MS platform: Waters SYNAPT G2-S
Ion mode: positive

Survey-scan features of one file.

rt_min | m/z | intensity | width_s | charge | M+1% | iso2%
2.55 | 377.041 | 1.2e3 | 13 | - | - | -
2.55 | 359.039 | 1.0e3 | 3 | - | - | -
2.55 | 141.030 | 9.1e2 | 8 | - | - | -
2.55 | 168.053 | 8.8e2 | 7 | - | - | -
2.55 | 306.980 | 8.2e2 | 6 | - | - | -
2.55 | 197.004 | 8.1e2 | 17 | - | - | -
2.55 | 112.968 | 7.9e2 | 18 | - | - | -
2.55 | 332.050 | 7.6e2 | 6 | - | - | -
2.55 | 259.048 | 7.6e2 | 12 | - | - | -
2.55 | 112.028 | 7.3e2 | 18 | - | - | -
2.55 | 224.981 | 7.0e2 | 15 | - | - | -
2.55 | 258.017 | 6.5e2 | 10 | - | - | -
2.55 | 357.020 | 5.7e2 | 9 | - | - | -
2.57 | 158.091 | 4.4e3 | 9 | - | - | -
2.57 | 265.083 | 3.9e3 | 14 | - | - | -
2.57 | 103.022 | 3.5e3 | 16 | - | - | -
2.57 | 350.062 | 2.8e3 | 12 | - | - | -
2.57 | 337.077 | 2.6e3 | 18 | - | - | -
2.57 | 187.044 | 2.6e3 | 289 | - | - | -
2.57 | 180.073 | 2.4e3 | 8 | - | - | -
2.57 | 367.000 | 2.4e3 | 12 | - | - | -
2.57 | 307.059 | 2.1e3 | 19 | - | - | -
2.57 | 243.068 | 2.0e3 | 9 | - | - | -
2.57 | 130.978 | 1.9e3 | 14 | - | - | -
2.57 | 316.056 | 1.5e3 | 22 | - | - | -
2.57 | 275.017 | 1.5e3 | 16 | - | - | -
2.57 | 211.006 | 1.4e3 | 20 | - | - | -
2.57 | 207.024 | 1.2e3 | 9 | - | - | -
2.57 | 383.082 | 9.7e2 | 18 | - | - | -
2.57 | 343.059 | 9.4e2 | 22 | - | - | -
2.57 | 154.041 | 9.3e2 | 8 | - | - | -
2.57 | 226.938 | 9.3e2 | 27 | - | - | -
2.57 | 438.028 | 7.8e2 | 4 | - | - | -
2.57 | 277.021 | 7.5e2 | 21 | - | - | -
2.57 | 169.965 | 7.5e2 | 47 | - | - | -
2.57 | 273.049 | 5.9e2 | 7 | - | - | -
2.57 | 288.026 | 4.8e2 | 9 | - | - | -
2.59 | 373.053 | 5.7e3 | 17 | - | - | -
2.59 | 128.963 | 4.1e3 | 21 | - | - | -
2.59 | 191.048 | 1.5e3 | 22 | - | - | -
